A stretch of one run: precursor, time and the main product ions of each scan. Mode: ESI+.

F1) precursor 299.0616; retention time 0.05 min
LARGE (> 25 %): 91.0577; 268.9961; 285.0282; 299.0632
SMALL (≤ 25 %): 59.9370; 103.8593; 106.0400; 221.7608

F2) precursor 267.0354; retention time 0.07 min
LARGE (> 25 %): 73.0475; 91.0578; 229.0003; 252.9830
SMALL (≤ 25 %): 222.8817; 240.9456; 265.0195

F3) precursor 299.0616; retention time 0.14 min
LARGE (> 25 %): 221.7467; 285.0286; 299.0619
SMALL (≤ 25 %): 73.0473; 105.1432; 123.9342; 203.2058; 268.9989; 283.0276

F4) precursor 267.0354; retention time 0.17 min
LARGE (> 25 %): 73.0474; 91.0579; 229.0009; 252.9830; 265.0199
SMALL (≤ 25 %): 74.9704; 116.0106; 200.2286; 222.8853; 227.0216

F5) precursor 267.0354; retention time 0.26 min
LARGE (> 25 %): 73.0475; 91.0579; 218.2640; 252.9831
SMALL (≤ 25 %): 82.9629; 92.1069; 218.2382; 229.0013; 230.8929; 265.0187; 267.0330

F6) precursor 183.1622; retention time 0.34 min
LARGE (> 25 %): 74.0970; 113.9639; 131.9743; 155.9747; 177.9563
SMALL (≤ 25 %): 51.9406; 56.9429; 57.0706; 67.9354; 72.9377; 83.9301; 84.9381; 90.9482; 96.9380; 97.9692; 98.9842; 101.9407; 102.9486; 114.9484; 118.9430; 119.9510; 120.9588; 123.0802; 130.9432; 132.9588; 137.9638; 139.9820; 140.9511; 141.9587; 148.9766; 159.9455; 159.9689; 178.9562

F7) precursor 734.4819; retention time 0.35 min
LARGE (> 25 %): 74.0970; 183.1625; 185.1591
SMALL (≤ 25 %): 138.9867; 147.1851; 196.2080; 223.8731; 264.9522; 269.3165

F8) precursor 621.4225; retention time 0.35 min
LARGE (> 25 %): 74.0970; 183.1622
SMALL (≤ 25 %): 147.1858; 185.1594

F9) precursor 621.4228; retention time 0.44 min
LARGE (> 25 %): 74.0970; 183.1623
SMALL (≤ 25 %): 135.1447; 147.1853; 185.1585

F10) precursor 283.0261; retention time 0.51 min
LARGE (> 25 %): 218.9836
SMALL (≤ 25 %): 84.9602; 186.0608; 187.0625; 190.9886; 191.9892; 200.9724; 219.9848; 222.7620; 232.0153; 236.9587; 241.9993; 259.9643; 260.0099; 262.9598; 268.9793

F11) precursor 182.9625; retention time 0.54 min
LARGE (> 25 %): 134.9989; 153.0095; 162.9938
SMALL (≤ 25 %): 68.9827; 86.9932; 98.9781; 105.0036; 116.9886; 126.9728; 144.9832; 154.9676; 160.0819; 172.9781

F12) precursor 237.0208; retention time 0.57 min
LARGE (> 25 %): 128.0194; 171.9880; 173.9904; 182.9955; 190.9888
SMALL (≤ 25 %): 68.9828; 82.0142; 84.9600; 86.9932; 100.0249; 105.0038; 110.0092; 118.0350; 129.0202; 130.0167; 146.0300; 147.0316; 150.9743; 159.9793; 162.9821; 162.9957; 172.9774; 180.9922; 192.9864; 196.9454; 208.9762; 210.9742; 214.0038; 214.9558; 215.9559; 218.9836; 219.9845; 220.9818; 222.9617; 224.9391; 232.9668

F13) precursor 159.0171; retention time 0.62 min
LARGE (> 25 %): 117.9907; 136.0011
SMALL (≤ 25 %): 58.9541; 99.9803; 141.0061; 154.0115; 159.0170

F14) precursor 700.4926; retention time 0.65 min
LARGE (> 25 %): 80.9484; 82.9454
SMALL (≤ 25 %): 96.9223; 98.9194; 112.8958; 138.9065; 140.9033; 196.8653; 198.8620; 234.8259; 254.8231; 256.8211; 290.7882; 292.7847; 294.7825; 303.3366; 348.7472; 350.7414; 352.7391; 352.8463; 408.7019

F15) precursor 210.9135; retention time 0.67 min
LARGE (> 25 %): 82.9454
SMALL (≤ 25 %): 80.9484; 84.9601; 95.0057; 128.0194; 128.9793; 160.0638; 178.0750; 182.9573; 185.9847; 188.0589

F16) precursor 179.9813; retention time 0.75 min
LARGE (> 25 %): 82.0143; 100.0247; 118.0351; 179.9811
SMALL (≤ 25 %): 156.9651; 174.9758

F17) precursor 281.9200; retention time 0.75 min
LARGE (> 25 %): 64.0164
SMALL (≤ 25 %): 107.0301; 164.9198; 166.9149; 201.9298; 219.0353

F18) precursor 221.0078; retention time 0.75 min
LARGE (> 25 %): 100.0248; 179.9811; 197.9917
SMALL (≤ 25 %): 64.0163; 73.0475; 80.9483; 82.0144; 84.9600; 91.0580; 118.0351; 136.0455; 156.9659; 161.9711; 174.9388; 192.9497; 202.9975; 216.0023; 221.0081

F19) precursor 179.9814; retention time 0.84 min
LARGE (> 25 %): 82.0143; 100.0247; 118.0351; 179.9811
SMALL (≤ 25 %): 156.9657; 162.0894; 174.9759

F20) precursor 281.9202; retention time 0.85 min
LARGE (> 25 %): 64.0165
SMALL (≤ 25 %): 74.0970; 180.1015; 201.9296; 221.8960; 221.9184; 223.2213; 258.9277; 264.1586

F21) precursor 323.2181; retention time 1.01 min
LARGE (> 25 %): 74.0970; 237.9715; 305.1130
SMALL (≤ 25 %): 51.0533; 206.0805; 214.9556; 224.1446; 224.1669; 236.1143; 246.9097; 255.9832; 259.1025; 277.0801; 277.1184; 287.1018; 305.1501

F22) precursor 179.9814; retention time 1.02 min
LARGE (> 25 %): 82.0143; 100.0248; 118.0352; 179.9813
SMALL (≤ 25 %): 56.9655; 80.0498; 121.0651; 134.0967; 138.0910; 148.0755; 152.1066; 156.9653; 162.0910; 163.0618; 174.9389; 174.9753

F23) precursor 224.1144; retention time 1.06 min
LARGE (> 25 %): 209.0908; 224.1121
SMALL (≤ 25 %): 84.9595; 128.0185; 152.0692; 155.9747; 156.9811; 162.0900; 164.9191; 177.9566; 178.0850; 180.0852; 191.0797; 194.0656; 200.9240; 200.9723; 206.0811; 206.1164; 209.1115; 218.9320; 218.9828

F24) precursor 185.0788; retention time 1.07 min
LARGE (> 25 %): 185.0784
SMALL (≤ 25 %): 74.0971; 75.0636; 80.9482; 84.0452; 84.9603; 99.0448; 114.9569; 115.9642; 116.9721; 117.9800; 125.0602; 132.9672; 179.9537

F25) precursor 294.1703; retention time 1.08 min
LARGE (> 25 %): 190.9886; 294.1700
SMALL (≤ 25 %): 74.0968; 98.0605; 110.0613; 124.0761; 152.0699; 194.1180; 214.0044; 222.2066; 242.9501; 260.9271; 260.9615; 265.9668; 270.9460; 276.1267; 276.1582

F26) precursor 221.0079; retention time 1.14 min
LARGE (> 25 %): 100.0248; 179.9811; 197.9917; 203.0820
SMALL (≤ 25 %): 71.0494; 73.0472; 82.0140; 84.9601; 91.0580; 118.0353; 147.0800; 160.0754; 162.0921; 171.0841; 175.0877; 176.0693; 186.0140; 189.0651; 192.9501; 193.0971; 197.9708; 203.1170; 215.9029; 216.0014

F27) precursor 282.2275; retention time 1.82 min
LARGE (> 25 %): 74.0970
SMALL (≤ 25 %): 57.0706; 94.0656; 96.0809; 110.0602; 122.0599; 124.0757; 128.0720; 134.0599; 150.0907; 176.0707; 176.1075; 190.0867; 192.1007; 194.0803; 204.0659; 204.1020; 208.0964; 208.1329; 218.0808; 220.1694; 222.0748; 222.1104; 222.1489; 232.0969; 236.0912; 236.1278; 236.1659; 237.1247; 250.0800; 250.1079; 264.0872; 264.1240; 264.1599

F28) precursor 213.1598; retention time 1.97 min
LARGE (> 25 %): 100.0400; 100.0762; 114.0916; 128.0706; 168.1385; 196.1337; 208.0581; 213.1588
SMALL (≤ 25 %): 55.0548; 69.0704; 85.0650; 86.0967; 95.0493; 96.0812; 97.0649; 99.0441; 101.0785; 111.0444; 112.0761; 121.0651; 123.0806; 124.0761; 125.0593; 139.0755; 140.0701; 149.0594; 153.0546; 167.0706; 168.1019; 169.0652; 185.0957; 189.8947; 196.0249; 196.0965

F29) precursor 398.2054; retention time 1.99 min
LARGE (> 25 %): 74.0970; 208.0587; 285.1656; 303.1322
SMALL (≤ 25 %): 54.0062; 57.0707; 67.0235; 79.9274; 98.9941; 168.0644; 190.0490; 215.0701; 229.0853; 232.0969; 267.1556; 285.1215; 303.3190; 317.1022; 334.0929; 362.0844; 363.1060

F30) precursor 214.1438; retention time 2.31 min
LARGE (> 25 %): 69.0704; 86.0970; 128.0705; 140.0707; 141.0009; 149.9400; 154.0863; 168.1383; 182.0815; 186.1489; 196.1335; 214.1428
SMALL (≤ 25 %): 53.0393; 59.0500; 70.0656; 82.0653; 83.0497; 85.0649; 86.0607; 87.0447; 87.0809; 95.0496; 100.0761; 101.0602; 105.0448; 110.0603; 111.0442; 112.0758; 124.0756; 126.0551; 127.0757; 131.9300; 136.0760; 158.0273; 168.1027; 196.0990

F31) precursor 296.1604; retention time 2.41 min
LARGE (> 25 %): 162.1028; 296.1586
SMALL (≤ 25 %): 57.0705; 69.0340; 74.0240; 74.0425; 74.0971; 99.0443; 105.0701; 119.0854; 132.0806; 133.0645; 147.0801; 149.0961; 160.0747; 161.0948; 164.0702; 165.0907; 176.0692; 178.0856; 190.0859; 190.1230; 191.1062; 192.1019; 206.0803; 208.0965; 208.1331; 221.1318; 232.0979; 236.0912; 238.1084; 250.1077; 250.1431; 278.0681; 278.1021; 278.1468

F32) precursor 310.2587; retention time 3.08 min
LARGE (> 25 %): 74.0970
SMALL (≤ 25 %): 57.0706; 59.0498; 95.0496; 107.0863; 111.0449; 117.0918; 119.0851; 122.0596; 124.0762; 133.1013; 138.0908; 145.1000; 149.0960; 163.1114; 175.1117; 176.1074; 204.0654; 204.1020; 218.0806; 218.1176; 220.0966; 222.1130; 228.1033; 232.0968; 246.0782; 246.1120; 250.1078; 264.0896; 264.1235; 274.1077; 278.0682; 278.1015; 292.0830; 292.1179; 292.1539

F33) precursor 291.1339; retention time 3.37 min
LARGE (> 25 %): 124.0758; 245.1291; 291.1327
SMALL (≤ 25 %): 105.0702; 122.0605; 129.0702; 131.0859; 136.0760; 143.0857; 145.1013; 147.0802; 157.1014; 159.0807; 161.0604; 168.0655; 171.0804; 171.1173; 173.0961; 175.0755; 175.1120; 185.0963; 187.0751; 189.0909; 199.0760; 199.1114; 203.0702; 203.1067; 217.0869; 217.1233; 227.1071; 228.1012; 231.1024; 245.0823; 246.1119; 247.1433; 273.1176

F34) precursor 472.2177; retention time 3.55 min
LARGE (> 25 %): 74.0971
SMALL (≤ 25 %): 57.0705; 99.0443; 100.0760; 153.0547; 210.1466; 324.1477; 410.7239

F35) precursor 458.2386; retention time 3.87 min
LARGE (> 25 %): 74.0970
SMALL (≤ 25 %): 57.0705; 218.0023; 243.1000; 303.3217; 423.1285

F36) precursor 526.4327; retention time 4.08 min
LARGE (> 25 %): 100.1125; 209.1648; 210.1489; 435.3328; 453.3434
SMALL (≤ 25 %): 83.0861; 128.0708; 139.0868; 182.1541; 226.1915; 227.1756; 228.1598; 326.2801; 336.2278

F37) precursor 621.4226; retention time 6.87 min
LARGE (> 25 %): 74.0970; 183.1626
SMALL (≤ 25 %): 147.1853; 154.9128; 185.1589; 207.1912; 300.3004; 315.2184; 553.3193

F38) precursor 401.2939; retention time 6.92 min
LARGE (> 25 %): 74.0970
SMALL (≤ 25 %): 55.0550; 57.0706; 67.0550; 81.0703; 83.0859; 93.0704; 107.0860; 109.0643; 119.0853; 121.0652; 121.1008; 145.1012; 147.1858; 157.1005; 159.1174; 161.0611; 173.0957; 177.0896; 183.1169; 183.1624; 185.1327; 187.1127; 195.1154; 208.2091; 225.1285; 239.1421; 253.1234; 295.1328; 295.1703; 303.3278; 355.1888

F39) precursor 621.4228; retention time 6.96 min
LARGE (> 25 %): 74.0970; 183.1620
SMALL (≤ 25 %): 57.0705; 96.8654; 118.8504; 147.1852; 185.1592

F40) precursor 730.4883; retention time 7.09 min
LARGE (> 25 %): 74.0970; 183.1622
SMALL (≤ 25 %): 51.0585; 57.0706; 81.1132; 147.1851; 185.1584; 218.0116; 303.3322; 401.2884; 532.5369

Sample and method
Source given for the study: environmental samples
Acquired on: Q Exactive
Sample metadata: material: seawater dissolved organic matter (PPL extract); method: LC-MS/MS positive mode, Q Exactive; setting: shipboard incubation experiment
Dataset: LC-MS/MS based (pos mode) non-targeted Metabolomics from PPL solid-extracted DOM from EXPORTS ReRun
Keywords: dom, EXPORTS, Marine Metabolomics
MassIVE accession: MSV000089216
